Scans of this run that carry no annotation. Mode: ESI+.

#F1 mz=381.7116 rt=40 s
292.130   76, 240.135   127, 239.152   119, 215.139   231, 181.098   179, 147.044   85, 137.079   72, 136.076   999, 129.102   240, 91.054   71

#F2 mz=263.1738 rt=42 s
244.166   564, 227.114   108, 157.134   522, 147.114   139, 130.084   85, 129.103   132, 110.073   209, 86.096   999, 84.084   95, 84.043   79

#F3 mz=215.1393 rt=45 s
215.141   680, 197.130   542, 187.148   173, 169.134   999, 153.100   111, 143.114   71, 142.125   136, 141.140   158, 141.102   247, 86.097   270

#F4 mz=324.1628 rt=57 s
292.168   383, 272.139   838, 269.163   421, 213.090   267, 210.091   999, 200.152   440, 195.084   226, 183.149   252, 130.066   514, 110.072   345

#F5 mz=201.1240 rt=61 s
201.125   999, 183.113   130, 173.128   379, 156.101   109, 155.118   118, 155.081   793, 141.099   51, 127.086   95, 99.056   32, 86.097   434

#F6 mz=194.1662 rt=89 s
194.168   982, 178.144   121, 177.141   999, 177.107   121, 139.090   137, 135.096   182, 135.047   90, 123.092   88, 122.083   426, 80.046   78

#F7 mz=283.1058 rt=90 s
283.108   999, 245.155   94, 197.130   141, 180.092   86, 148.090   86, 142.123   86, 126.090   83, 120.078   141, 110.071   80, 98.068   75

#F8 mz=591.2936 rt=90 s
591.294   999, 426.217   96, 411.727   107, 332.145   373, 251.150   108, 223.155   345, 178.135   174, 129.101   114, 110.071   275, 84.082   114

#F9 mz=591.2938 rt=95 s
591.294   999, 361.201   113, 332.144   573, 331.138   336, 251.149   290, 235.093   102, 223.158   328, 178.134   210, 129.105   153, 110.072   338

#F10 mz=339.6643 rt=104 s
323.107   236, 322.115   999, 315.062   383, 304.105   534, 271.073   215, 244.128   239, 235.083   579, 190.063   250, 165.077   282, 147.072   364

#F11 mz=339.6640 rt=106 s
322.121   899, 304.106   425, 294.125   201, 244.128   287, 235.085   999, 207.090   382, 193.075   365, 179.096   201, 165.076   239, 147.074   254

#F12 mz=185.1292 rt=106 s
185.131   999, 176.068   86, 162.049   61, 157.133   171, 141.108   82, 140.113   156, 138.061   63, 112.108   95, 98.015   65, 86.100   285

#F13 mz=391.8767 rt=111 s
327.168   187, 226.119   190, 217.119   526, 195.116   205, 156.076   193, 129.103   249, 110.072   190, 102.057   224, 86.100   265, 84.082   999

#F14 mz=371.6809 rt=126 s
320.175   104, 292.183   84, 252.142   115, 185.130   76, 137.079   116, 136.076   999, 129.105   157, 119.050   108, 91.055   83, 76.039   94

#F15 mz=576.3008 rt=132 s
576.298   446, 468.247   168, 419.720   298, 363.180   155, 314.172   999, 266.126   285, 235.119   187, 217.120   335, 155.093   226, 110.071   349

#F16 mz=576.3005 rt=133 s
576.297   469, 376.190   326, 350.138   318, 314.171   999, 266.124   328, 229.155   454, 217.120   416, 155.092   284, 120.048   301, 110.071   315

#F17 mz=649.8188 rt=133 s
649.818   742, 541.764   143, 493.237   224, 413.162   137, 315.174   142, 314.171   999, 285.101   217, 235.119   132, 221.104   197, 217.118   401

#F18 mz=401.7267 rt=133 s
396.261   109, 299.207   234, 261.123   111, 245.132   119, 244.129   999, 227.103   152, 147.077   282, 136.075   201, 129.102   143, 84.081   340

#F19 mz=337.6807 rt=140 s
261.125   146, 245.133   83, 244.130   999, 233.129   203, 227.104   137, 171.114   160, 147.077   210, 143.119   694, 136.076   145, 130.050   178

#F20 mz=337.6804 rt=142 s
261.125   121, 244.130   999, 233.128   196, 227.103   125, 171.113   155, 147.077   173, 143.118   756, 136.077   124, 130.050   149, 84.045   84

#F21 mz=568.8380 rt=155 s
339.205   84, 231.112   100, 230.114   999, 226.121   243, 213.088   102, 198.125   80, 197.129   48, 186.125   55, 129.102   87, 86.096   113

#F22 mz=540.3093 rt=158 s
417.741   101, 308.196   105, 228.136   189, 216.143   110, 215.140   999, 201.126   95, 200.140   564, 183.151   161, 155.119   108, 86.096   176

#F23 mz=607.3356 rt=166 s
365.220   99, 230.115   999, 217.134   153, 213.161   147, 213.088   86, 185.165   121, 183.151   103, 155.081   161, 136.076   219, 86.096   106

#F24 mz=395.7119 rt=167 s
255.112   335, 245.132   451, 233.127   327, 229.154   999, 227.116   767, 171.152   319, 136.078   661, 120.079   373, 116.072   505, 86.096   275

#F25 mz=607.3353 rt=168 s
337.223   90, 287.150   95, 231.118   126, 230.114   999, 213.159   143, 185.166   115, 183.149   104, 155.083   168, 136.076   269, 86.097   111

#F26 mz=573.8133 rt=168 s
475.749   131, 475.247   518, 474.745   999, 426.216   86, 344.183   79, 230.115   106, 217.134   91, 199.145   93, 171.149   191, 120.081   75

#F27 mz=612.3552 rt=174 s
344.186   223, 288.159   132, 287.149   523, 259.156   191, 245.116   270, 199.145   304, 175.070   137, 174.066   999, 171.149   134, 120.081   129

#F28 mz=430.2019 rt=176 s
430.196   53, 327.164   68, 299.109   130, 239.131   58, 230.162   160, 229.154   999, 229.100   61, 202.055   131, 174.058   393, 86.094   62

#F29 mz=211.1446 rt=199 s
211.147   999, 207.056   31, 194.124   37, 183.145   42, 154.071   36, 143.999   33, 138.130   81, 114.091   149, 98.055   36, 86.098   131

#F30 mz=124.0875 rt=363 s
124.088   999, 120.983   76, 116.973   142, 116.957   66, 108.048   63, 108.010   63, 107.080   50, 106.074   86

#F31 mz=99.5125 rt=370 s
97.010   999, 89.000   106, 88.005   84

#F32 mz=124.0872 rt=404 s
124.087   999, 106.000   39

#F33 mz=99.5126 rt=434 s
97.008   999, 88.005   208, 80.972   77

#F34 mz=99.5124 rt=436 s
97.996   96, 97.028   261, 97.010   869, 96.990   261, 88.005   999

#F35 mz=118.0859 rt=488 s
118.085   999, 94.950   108

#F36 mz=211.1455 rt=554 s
211.147   999, 194.126   104, 168.078   168, 155.155   179, 154.073   78, 152.090   71, 151.110   78, 139.112   89, 98.061   112, 86.097   190

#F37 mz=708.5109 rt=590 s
665.463   107, 664.456   492, 663.454   999, 607.395   251, 551.328   127, 496.271   119, 495.266   378, 439.202   218, 383.139   92, 327.078   162

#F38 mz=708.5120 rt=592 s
708.508   81, 664.457   430, 663.453   999, 608.391   98, 607.389   248, 551.329   103, 496.272   129, 495.266   366, 439.203   196, 327.077   172

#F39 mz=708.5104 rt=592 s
665.460   86, 664.457   459, 663.453   999, 608.393   110, 607.390   222, 551.327   122, 496.271   90, 495.266   382, 439.203   205, 327.079   156

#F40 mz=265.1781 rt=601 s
207.125   985, 206.141   999, 166.118   87, 165.113   848, 148.088   777, 141.068   91, 128.954   185, 124.087   108, 122.075   98, 100.040   77

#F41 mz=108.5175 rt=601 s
107.010   237, 106.015   766, 105.006   144, 99.947   148, 98.009   233, 97.010   999, 96.010   818, 88.032   107, 88.004   684, 87.006   351

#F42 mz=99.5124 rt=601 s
98.006   93, 97.010   999, 96.010   150, 92.950   32, 91.009   27, 88.003   515, 87.004   85, 78.997   54, 78.984   30

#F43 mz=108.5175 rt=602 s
106.015   192, 105.014   175, 99.948   47, 98.011   92, 97.010   202, 96.010   999, 95.013   135, 88.006   82, 87.005   794, 86.007   49

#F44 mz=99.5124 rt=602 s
98.009   176, 97.009   999, 96.011   186, 94.942   22, 92.948   25, 90.947   59, 88.005   337, 87.004   185, 78.998   23

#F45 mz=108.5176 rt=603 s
106.015   109, 105.015   89, 104.018   29, 98.012   27, 97.010   112, 96.009   999, 95.010   92, 88.004   21, 87.004   775, 86.007   32

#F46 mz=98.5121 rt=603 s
97.010   513, 96.008   742, 90.947   66, 88.003   53, 87.950   66, 87.078   37, 87.005   999, 77.997   37

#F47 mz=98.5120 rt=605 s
97.007   72, 96.009   999, 95.012   56, 90.945   39, 88.010   27, 87.004   809, 82.995   46, 78.998   33, 77.999   116

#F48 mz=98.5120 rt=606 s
97.010   117, 96.010   999, 95.012   60, 90.946   26, 88.006   61, 87.004   652, 77.999   43

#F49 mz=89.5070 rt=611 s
87.005   999, 86.007   73, 77.999   32

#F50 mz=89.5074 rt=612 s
87.004   999, 86.007   52, 77.998   36

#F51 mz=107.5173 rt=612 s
105.012   131, 104.019   185, 99.943   113, 97.013   149, 96.007   402, 95.012   999, 90.948   95, 88.926   72, 87.005   529, 86.008   452

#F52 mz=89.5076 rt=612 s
87.004   999, 86.007   58, 77.999   45

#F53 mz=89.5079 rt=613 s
87.005   999, 86.005   55, 77.999   67

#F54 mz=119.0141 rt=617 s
117.012   379, 115.962   654, 113.966   999, 105.018   942, 95.012   264, 94.942   517, 90.947   471, 89.959   253, 85.007   368, 74.942   333

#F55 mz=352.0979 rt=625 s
347.137   104, 331.082   147, 329.082   999, 327.085   101, 311.071   153, 307.068   113, 285.118   113, 269.023   95, 176.003   107, 167.064   101

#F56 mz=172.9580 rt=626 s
150.013   999, 149.942   181, 148.980   166, 131.950   147, 131.927   247, 125.968   122, 123.977   125, 118.906   118, 84.960   151, 80.993   114

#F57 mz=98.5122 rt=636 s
97.009   70, 96.010   999, 95.013   70, 88.025   63, 87.004   658, 86.006   65

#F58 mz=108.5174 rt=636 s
106.016   44, 105.005   72, 99.948   44, 96.009   999, 95.012   176, 90.936   49, 87.004   890, 86.008   60, 78.001   139

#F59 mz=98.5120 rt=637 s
96.009   996, 95.057   122, 95.012   80, 90.947   103, 87.088   119, 87.005   999, 86.009   202, 77.994   148

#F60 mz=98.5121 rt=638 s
97.007   92, 96.009   999, 95.011   73, 90.953   118, 87.005   878, 77.995   136

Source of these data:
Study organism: Escherichia coli
MS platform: maXis 4G
Medium: tryptic soy broth
Extract: solid-phase extraction, methanol eluate
Material: culture supernatant
Data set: AMG Bloom Attack
Repository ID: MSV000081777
